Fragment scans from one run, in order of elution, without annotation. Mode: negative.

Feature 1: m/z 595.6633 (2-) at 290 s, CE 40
88.0387 7
90.3516 2
96.9685 11
107.0344 3
111.0190 9
117.4860 2
127.0502 3
128.0338 5
134.0460 64
135.0488 2
154.0974 2
158.9244 34
163.0863 2
174.9787 2
176.9353 4
192.9896 3
211.0005 4
272.9580 9
303.4380 5
305.0157 3
313.4853 2
323.0280 4
346.0553 2
366.4076 2
371.1523 2
384.9844 5
402.9962 14
442.1933 6
460.0880 2
586.6627 4
595.6638 100
603.2650 4
695.2779 3
788.3282 5
789.3375 3
805.9179 2

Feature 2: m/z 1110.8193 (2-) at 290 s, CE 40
161.0447 6
179.0552 5
182.0214 14
221.0657 11
242.0427 9
268.0577 5
383.1183 15
506.1280 6
545.1717 9
650.1697 4
668.1804 7
707.2218 6
812.2233 4
830.2320 5
900.7746 8
974.2734 3
992.2885 8
1001.7899 5
1010.8009 39
1011.3018 21
1011.8061 5
1041.7920 3
1042.2979 3
1051.8051 13
1052.3073 7
1060.8093 90
1061.3116 48
1061.8109 10
1101.8129 19
1102.3085 14
1102.8080 4
1110.8187 100
1136.3317 4
1154.3448 6
1298.3976 4
1316.3977 5

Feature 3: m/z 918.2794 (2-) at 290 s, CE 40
131.0338 8
143.0334 8
161.0444 17
179.0551 10
221.0660 31
263.0767 5
383.1189 37
515.1629 10
545.1710 21
596.1909 4
625.1971 6
646.1946 9
677.2226 5
697.2127 14
697.7123 5
706.2200 9
706.7211 5
707.2267 18
727.2236 49
727.7245 23
758.2397 22
758.7456 6
778.2386 14
778.7460 5
787.2481 10
808.2494 100
808.7496 42
809.2531 7
858.2601 16
858.7590 5
859.2661 7
869.2849 15
909.2771 13
909.7817 6
918.2839 94
1031.3380 7

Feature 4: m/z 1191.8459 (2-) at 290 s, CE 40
179.0550 5
182.0213 13
221.0662 14
242.0425 8
268.0605 4
383.1191 14
506.1248 4
545.1705 10
650.1732 3
668.1779 7
707.2220 5
830.2352 7
869.2817 4
981.8015 3
992.2836 6
1082.8218 4
1091.8280 29
1092.3269 15
1122.8341 5
1132.8368 12
1133.3223 8
1136.3391 3
1141.8381 74
1142.3279 42
1142.8126 10
1154.3455 4
1174.3507 3
1182.8429 23
1183.3356 15
1183.8427 3
1191.8472 100
1298.3785 5
1316.4020 3
1460.4294 3
1478.4274 5
1622.4879 3

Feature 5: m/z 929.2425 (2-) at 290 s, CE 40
140.0105 60
161.0446 3
182.0213 14
217.5387 17
221.0660 4
242.0432 14
268.0576 4
383.1199 6
506.1281 2
545.1716 3
668.1783 2
707.2303 2
738.2216 2
788.2256 3
788.7219 2
819.2407 5
819.7475 2
829.2255 5
861.2312 3
869.2504 11
869.7484 5
870.2330 7
870.7159 2
879.2331 29
879.7365 15
880.2333 3
911.2292 5
911.7352 3
920.2390 21
920.7397 12
921.2522 2
929.2433 100
1256.3799 2
1316.3951 7
1317.3917 2
1598.4462 2

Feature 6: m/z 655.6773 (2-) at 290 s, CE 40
99.0075 73
101.0237 15
112.2674 11
115.3091 11
131.0342 12
134.0459 12
140.0109 80
182.0217 29
223.8722 26
242.0427 25
383.1185 17
465.6311 28
474.6338 28
495.6376 100
496.1425 19
503.1514 14
504.7368 14
506.1313 22
605.6672 95
606.1743 34
655.6690 69
668.1840 33
992.2913 19

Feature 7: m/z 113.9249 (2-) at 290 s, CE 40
59.0127 7
63.2590 4
68.9943 9
69.9980 12
71.0127 17
71.0489 8
86.0233 6
97.9301 51
113.9249 100
161.0903 5
220.6773 23

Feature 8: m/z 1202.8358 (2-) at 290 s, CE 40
179.0547 8
182.0213 30
204.0042 6
221.0656 17
242.0425 16
243.0478 5
263.0787 5
268.0585 19
276.0256 8
303.4563 7
348.0469 11
383.1200 15
545.1673 7
694.1995 6
1001.7573 5
1042.7954 26
1043.3048 21
1072.2876 13
1072.7820 8
1092.8151 20
1093.3104 18
1093.8068 11
1133.8289 7
1142.8105 14
1143.3143 15
1143.8195 19
1144.3274 11
1152.8221 58
1153.3162 40
1153.8126 10
1176.3066 5
1184.8044 33
1185.2878 20
1193.8275 42
1194.3112 25
1202.8350 100

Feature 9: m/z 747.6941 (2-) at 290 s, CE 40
113.0231 12
140.0108 32
143.5936 10
171.1281 8
242.0426 21
303.4430 26
303.4789 10
637.6666 100
638.1691 36
687.6739 23
695.5928 22
738.6907 10
747.7040 26

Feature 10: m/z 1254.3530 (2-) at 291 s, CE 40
182.0221 20
182.0384 5
221.0657 8
242.0430 13
268.0588 9
276.5754 4
303.4316 8
303.4660 8
695.6097 8
695.7243 5
707.2336 6
902.0781 5
959.2310 5
1013.7867 7
1043.8082 16
1051.2379 5
1113.3398 5
1184.8253 11
1185.3308 6
1193.8469 7
1194.3444 7
1194.8380 6
1195.3408 6
1203.8406 17
1204.3400 5
1235.8300 16
1236.3210 13
1244.8462 75
1245.3369 45
1245.8391 15
1254.3502 100
2155.6753 6
2299.0127 6

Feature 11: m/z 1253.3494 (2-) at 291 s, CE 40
182.0209 12
221.0651 5
222.5842 3
224.7935 5
226.7054 2
242.0421 8
263.4185 2
268.0589 6
274.7913 3
383.1196 5
545.1736 4
707.2098 3
747.6777 3
770.1967 4
1013.2890 4
1013.7884 3
1043.3116 13
1043.8046 6
1184.3186 4
1193.3469 5
1194.3278 5
1194.8282 4
1203.3304 14
1203.8492 6
1235.3439 8
1235.8680 4
1244.3430 49
1244.8346 27
1245.3479 10
1253.3464 100
1608.6349 3
2301.1045 4
2413.4390 3

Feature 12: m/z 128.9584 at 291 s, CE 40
50.9601 28
61.9872 67
68.9972 31
76.0545 22
85.0283 100
99.9245 26
101.0236 36

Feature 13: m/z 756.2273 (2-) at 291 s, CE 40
113.0231 22
117.0180 6
119.0336 5
125.0230 6
131.0337 8
143.0336 6
161.0445 14
179.0551 12
221.0659 22
263.0772 5
383.1189 32
463.1377 8
484.1421 11
515.1599 7
535.1585 13
544.1638 19
544.6676 6
545.1716 22
565.1691 55
565.6706 16
596.1871 20
596.6872 7
616.1860 12
625.1909 11
625.6916 5
646.1963 100
646.6973 37
647.1965 5
696.2055 17
696.7083 6
697.2113 7
707.2260 15
747.2203 13
747.7206 6
756.2263 67
869.2802 11

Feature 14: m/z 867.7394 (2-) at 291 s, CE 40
140.0105 35
161.0441 6
179.0549 4
182.0214 15
221.0658 8
242.0431 10
268.0588 3
383.1186 9
495.6364 4
506.1281 7
545.1710 4
627.6828 3
636.6882 4
650.1696 5
657.6917 13
658.1931 4
668.1805 15
707.2249 4
708.7086 3
758.7175 5
767.7224 52
768.2238 17
808.7261 10
809.2219 3
817.7303 100
818.2288 30
818.7256 4
830.2327 4
858.7336 8
859.2301 3
867.7388 71
974.2742 3
992.2867 11
1031.3254 3
1136.3251 3
1316.3923 4

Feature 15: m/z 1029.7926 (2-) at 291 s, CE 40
161.0443 7
179.0555 4
182.0213 15
217.6434 5
221.0657 13
242.0429 11
268.0591 4
383.1189 16
506.1274 7
545.1727 8
650.1697 4
668.1821 9
707.2248 5
819.7463 12
820.2415 5
830.2346 6
869.2803 4
920.7686 7
929.7752 48
930.2743 27
930.7711 5
970.7804 13
971.2751 7
974.2735 4
979.7840 100
980.2822 59
980.7800 14
992.2864 7
1020.7861 17
1021.2844 11
1029.7909 93
1136.3280 6
1154.3400 8
1298.3839 6
1316.3934 5
1460.4385 3

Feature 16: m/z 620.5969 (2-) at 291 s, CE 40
96.9685 23
107.0346 4
110.0344 7
111.0186 36
128.0340 3
134.0460 88
135.0495 2
158.9244 10
170.0381 30
171.0413 2
174.9787 6
192.9900 9
211.0005 23
272.9571 5
303.4347 4
304.0342 3
305.0182 7
328.0450 6
346.0533 2
384.0002 3
384.9838 2
469.0521 6
535.0734 10
535.5784 4
553.0675 4
565.0739 2
575.5870 2
608.1079 3
620.5969 100
633.0861 5
688.0736 2
696.4115 2
696.5234 3
913.1469 3
1071.1504 3
1074.1975 2

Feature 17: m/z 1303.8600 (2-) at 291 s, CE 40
182.0213 23
221.0662 9
242.0427 42
268.0588 7
303.4362 3
383.1180 10
545.1702 8
707.2263 5
1043.3037 7
1043.8054 5
1172.8260 8
1173.3257 5
1193.3402 3
1234.3346 5
1234.8328 4
1235.3257 6
1235.8497 4
1244.3445 11
1244.8380 9
1245.3534 3
1253.3470 18
1253.8413 14
1254.3622 5
1285.3480 35
1285.8501 29
1286.3411 13
1286.8713 3
1294.3545 99
1294.8566 84
1295.3568 40
1295.8335 7
1303.8607 100
1964.6039 6
1965.5823 3
2346.6367 8
2347.6455 6

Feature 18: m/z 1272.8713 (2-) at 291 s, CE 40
179.0553 5
182.0212 15
218.4872 8
221.0659 16
242.0426 9
268.0591 4
383.1187 18
506.1265 6
545.1699 12
668.1809 6
707.2211 7
830.2418 5
869.2781 5
992.2899 5
1062.8320 5
1154.3333 7
1172.8586 25
1173.3475 21
1173.8384 9
1203.8390 6
1213.8555 13
1214.3523 12
1214.8575 4
1222.8647 76
1223.3672 56
1223.8545 27
1224.3367 6
1254.8553 4
1263.8656 25
1264.3655 20
1264.8531 11
1272.8717 100
1316.3967 5
1460.4449 4
1478.4331 5
1622.4901 4

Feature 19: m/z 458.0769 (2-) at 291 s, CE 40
78.9579 46
81.2183 13
107.0356 12
111.0187 100
134.0455 72
211.0020 12
284.9303 12
303.4349 12
458.0796 26
870.0829 16

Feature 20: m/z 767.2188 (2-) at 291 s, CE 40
113.0228 15
117.0179 13
125.0228 3
139.0000 8
140.0105 10
141.0164 3
143.0331 3
153.0160 5
161.0441 6
181.0107 13
195.0268 7
221.0657 6
224.7748 4
224.7973 4
225.0379 10
243.0486 21
383.1184 6
387.0937 6
405.1005 10
545.1683 5
567.1528 5
576.1613 13
607.1786 9
607.6788 4
626.1686 44
626.6696 17
627.1735 4
657.1866 49
657.6912 24
658.1939 5
707.1951 100
707.6954 40
708.2021 7
717.1826 7
991.2903 3
1114.2551 4

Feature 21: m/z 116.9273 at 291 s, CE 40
73.0282 1
99.9245 17
100.9247 2
116.9276 100

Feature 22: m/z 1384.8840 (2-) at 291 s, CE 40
218.1113 14
221.0658 7
242.0429 20
268.0598 6
344.0734 3
383.1197 9
545.1745 5
668.1851 2
707.2305 4
869.2914 2
1094.3254 6
1124.3195 6
1124.8413 4
1253.8479 8
1254.3514 8
1315.3584 6
1315.8612 5
1316.3628 8
1316.8770 3
1325.3700 8
1325.8759 6
1326.3574 3
1334.3708 13
1334.8759 8
1335.3938 3
1366.3759 27
1366.8748 24
1367.3618 10
1375.3818 79
1375.8818 70
1376.3781 26
1376.8688 4
1384.8856 100
2301.7668 3
2508.7083 4
2509.7109 4

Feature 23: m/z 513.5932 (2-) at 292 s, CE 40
78.9578 31
96.9683 14
107.0348 3
111.0187 42
134.0460 100
174.0413 5
192.9890 3
211.0006 22
217.0479 14
217.0836 36
261.0738 32
262.0768 2
305.0160 3
346.0561 6
419.0483 7
473.0792 3
513.5927 22
634.0718 3
766.1092 7

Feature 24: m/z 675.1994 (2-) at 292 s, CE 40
99.0075 78
101.0232 30
113.0232 32
117.0178 7
119.0334 8
125.0226 7
131.0336 9
134.0459 7
143.0335 9
161.0447 18
179.0550 15
218.1702 8
218.1974 7
219.0504 6
221.0660 24
382.1111 11
383.1191 38
434.1346 5
454.1287 9
463.1386 14
484.1424 54
484.6443 12
515.1623 29
515.6652 6
535.1588 18
544.1631 11
545.1707 26
565.1692 100
565.6718 31
594.1736 6
615.1786 18
666.1949 13
666.7003 6
675.2007 40
707.2260 18
869.2816 5

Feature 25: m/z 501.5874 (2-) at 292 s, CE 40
78.9578 62
96.9685 32
98.4621 7
110.0346 36
111.0186 76
123.8944 7
134.0458 93
162.1198 7
174.0422 12
192.9911 10
211.0005 37
217.0473 25
217.0835 57
217.7216 100
261.0735 54
262.0788 9
272.8062 8
303.4506 10
315.3256 8
319.6042 8
444.0896 8
446.0741 10
473.0865 9
501.5878 55
742.1138 12

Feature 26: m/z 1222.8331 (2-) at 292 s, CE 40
182.0214 20
221.0665 8
242.0428 32
243.0441 3
268.0590 8
383.1188 9
545.1695 6
707.2199 4
830.2227 2
932.2669 5
932.7620 2
962.2745 6
962.7746 3
1092.3064 3
1113.2883 3
1153.2943 4
1153.8041 3
1154.3214 6
1154.8091 3
1163.3167 15
1163.8066 8
1164.3010 4
1172.3282 23
1172.8175 18
1173.3092 6
1204.3243 26
1204.8170 20
1205.3173 7
1213.3286 81
1213.8215 65
1214.3137 26
1214.8009 5
1222.8191 100
1802.5835 4
2184.6060 6
2185.5688 5

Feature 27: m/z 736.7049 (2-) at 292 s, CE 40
113.0232 27
128.0343 15
131.0342 8
140.0103 68
161.0446 7
182.0217 38
192.4165 8
219.8645 7
221.0674 12
242.0433 33
268.0614 11
303.4454 13
383.1216 13
495.6382 12
506.1306 10
545.1745 9
546.6556 24
547.1506 8
555.6594 17
576.6659 98
577.1656 39
626.6725 15
627.6800 7
666.0971 8
668.1843 24
677.6937 15
678.1906 7
686.6949 100
687.1976 41
694.1837 8
727.6986 13
736.7021 78
830.2346 18
869.2820 14
1154.3534 15
1330.6788 9

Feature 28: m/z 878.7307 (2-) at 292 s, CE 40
125.0233 5
140.0105 57
161.0447 5
161.9922 5
182.0215 24
221.0661 12
223.1373 9
242.0433 24
243.0481 13
268.0588 22
276.0248 8
348.0438 16
383.1194 10
405.0985 5
510.0987 10
528.1070 6
545.1702 6
650.1756 5
668.6879 6
690.1617 7
718.6910 100
719.1916 32
719.6936 6
768.7002 49
769.1954 19
818.7054 31
819.2122 11
819.7134 26
820.2171 10
828.7217 86
829.2213 37
829.7222 8
869.7156 24
870.2224 9
878.7269 94
1153.3472 6

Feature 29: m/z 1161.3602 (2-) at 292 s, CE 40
161.0445 14
179.0549 8
221.0660 33
263.0771 6
365.1087 5
383.1188 42
485.1508 5
527.1591 5
545.1716 23
689.2150 5
707.2254 16
869.2788 11
889.2767 5
920.2912 5
940.2969 8
970.3040 31
970.7998 17
1001.3181 11
1001.8242 7
1021.3188 10
1021.8142 6
1030.3182 5
1031.3330 6
1051.3292 61
1051.8296 35
1052.3297 9
1060.8094 4
1101.3364 11
1101.8402 8
1102.3474 9
1102.8396 6
1110.8221 8
1111.3214 8
1152.3528 14
1152.8452 10
1161.3606 100

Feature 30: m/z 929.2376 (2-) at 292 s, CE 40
140.0106 54
161.0442 4
181.0105 5
182.0213 13
218.0844 10
218.1115 6
221.0660 6
225.0373 5
242.0434 9
243.0476 6
268.0582 5
383.1171 11
387.0917 4
405.1021 3
545.1729 6
707.2151 4
719.1993 4
738.2174 5
769.2277 5
788.2214 25
788.7211 8
819.2396 28
819.7402 14
820.2203 3
829.2292 5
869.2496 52
869.7506 23
870.2433 11
870.7302 4
879.2354 39
879.7358 18
911.2347 4
920.2399 23
920.7388 16
929.2435 100
1316.3904 6

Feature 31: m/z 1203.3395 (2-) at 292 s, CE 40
179.0565 7
182.0211 31
204.0034 9
221.0654 17
242.0427 22
243.0473 7
268.0599 24
303.4560 6
326.0619 6
348.0445 8
383.1179 18
545.1730 7
707.2262 7
1042.7981 43
1043.2969 23
1043.8123 9
1072.2710 10
1092.8104 32
1093.3047 35
1093.8081 10
1133.7899 9
1134.3066 10
1142.8126 18
1143.3146 12
1143.8082 28
1144.3247 15
1152.8313 78
1153.3224 68
1153.8109 27
1184.7925 23
1185.3055 18
1185.8112 11
1193.8186 36
1194.3182 36
1194.8275 14
1203.3286 100

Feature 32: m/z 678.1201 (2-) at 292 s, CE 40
96.9686 8
99.0074 8
134.0461 100
157.1315 7
211.0018 13
217.0472 15
217.0846 31
256.0108 6
261.0462 7
261.0723 36
303.4613 10
346.0560 7
545.6434 8
547.0794 8
634.0748 8
669.6177 7
678.1216 29
748.0894 8
821.2491 8
1095.1714 11

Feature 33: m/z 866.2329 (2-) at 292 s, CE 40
140.0103 15
161.0444 16
181.0106 15
217.6638 100
221.0659 20
225.0374 12
236.0328 21
243.0476 23
278.0425 17
338.0628 11
383.1192 26
387.0899 11
405.1007 9
567.1492 9
675.1837 9
684.1860 10
705.7044 26
706.2017 16
707.2057 24
738.2141 16
755.6901 16
756.2020 26
756.7093 22
764.2059 16
767.7227 24
788.2205 70
788.7262 30
805.6868 13
806.2059 21
807.2278 9
815.7330 82
816.2303 50
816.7342 13
817.7281 39
866.2407 68
867.7377 26

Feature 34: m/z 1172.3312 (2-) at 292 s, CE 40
161.0446 6
181.0114 7
182.0209 17
195.0259 6
214.0711 10
221.0654 16
224.7958 8
225.0383 7
242.0424 14
243.0473 12
268.0605 8
383.1187 16
387.0924 9
545.1706 11
962.2796 14
1012.2833 8
1031.3051 26
1031.8083 16
1062.3218 29
1062.8226 10
1071.7964 6
1103.7982 8
1112.3275 58
1112.8209 49
1113.3229 13
1121.8054 12
1122.3065 23
1122.7992 10
1123.3110 7
1139.6398 7
1163.3114 35
1163.7990 24
1164.2968 6
1172.3466 100
1645.4335 6
2300.7744 6

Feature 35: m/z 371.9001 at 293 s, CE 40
60.0205 46
64.9145 58
78.9576 68
125.0274 62
134.0461 100
219.2622 93
235.9250 75

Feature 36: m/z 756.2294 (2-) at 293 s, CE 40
113.0231 22
117.0182 6
119.0337 5
125.0232 4
131.0338 7
143.0338 6
161.0446 15
179.0550 12
221.0660 22
263.0774 6
383.1192 31
463.1383 7
484.1422 11
515.1617 7
535.1589 12
544.1643 18
544.6655 5
545.1720 21
565.1697 54
565.6710 14
596.1885 25
596.6887 7
616.1856 11
625.1915 11
625.6946 4
646.1970 100
646.6974 32
647.1999 5
696.2049 16
696.7036 5
697.2116 5
707.2263 15
747.2204 13
747.7227 6
756.2266 60
869.2800 12

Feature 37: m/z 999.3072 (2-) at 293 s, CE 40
143.0336 8
161.0444 18
179.0550 11
219.0504 7
221.0660 37
263.0770 8
365.1086 5
383.1191 51
485.1507 6
527.1617 6
545.1719 29
707.2248 22
727.2234 10
758.2430 7
778.2397 11
778.7416 6
787.2451 9
808.2500 57
808.7490 28
809.2507 8
839.2680 24
839.7675 11
859.2657 14
859.7672 8
868.2723 7
869.2790 13
889.2767 100
889.7777 55
890.2768 12
939.2862 14
939.7854 8
940.2882 9
990.3008 15
990.7983 11
999.3055 93
1031.3342 6

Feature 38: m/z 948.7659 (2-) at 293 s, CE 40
140.0106 37
161.0444 7
179.0551 5
182.0214 16
221.0659 14
242.0428 12
268.0589 4
383.1190 13
495.6383 4
506.1279 8
545.1724 8
650.1725 4
668.1811 11
707.2265 6
738.7195 18
739.2197 6
812.2269 4
830.2324 7
839.7433 8
848.7491 58
849.2494 28
849.7490 5
869.2711 4
889.7516 11
890.2523 6
898.7571 100
899.2578 53
899.7590 11
939.7604 13
940.2584 7
948.7656 87
974.2761 5
992.2873 10
1136.3315 5
1154.3400 6
1298.3850 4

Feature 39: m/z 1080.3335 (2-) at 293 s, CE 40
161.0444 16
179.0551 10
221.0659 33
263.0771 7
323.0973 5
365.1075 5
383.1189 47
485.1504 6
527.1587 6
545.1714 28
707.2248 17
808.2517 8
839.2712 5
859.2630 9
859.7643 5
868.2722 6
869.2787 13
889.2763 45
889.7770 22
890.2774 5
920.2923 19
920.7904 8
940.2919 12
940.7922 6
949.2969 5
970.3032 84
970.8005 51
971.2994 13
1020.3095 15
1020.8127 10
1021.3154 9
1021.8184 5
1031.3341 7
1071.3269 16
1071.8291 10
1080.3313 100

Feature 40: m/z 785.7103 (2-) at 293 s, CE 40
113.0231 12
140.0106 48
161.0444 8
182.0213 19
221.0659 12
242.0429 18
268.0592 5
333.5857 5
383.1198 13
414.6112 4
506.1292 10
545.1716 7
546.6525 8
555.6603 9
576.6653 32
577.1693 10
626.6736 5
627.6791 4
668.1820 17
677.6904 11
686.6956 58
687.1980 24
707.2144 8
708.2067 4
727.7010 9
728.2060 4
736.7040 100
737.2051 40
737.7064 6
777.6992 7
787.2119 27
787.7082 5
830.2341 13
869.2760 7
992.2862 4
1154.3423 9

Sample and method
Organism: Edwardsiella tarda
Instrument: Agilent 6470A
Medium: M9 minimal medium
Treatment: exogenous L-arginine
Time: 5 h
Strain: ATCC 15947
Material: Bacterial cells
Sample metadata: sample source: Wild-type
Dataset: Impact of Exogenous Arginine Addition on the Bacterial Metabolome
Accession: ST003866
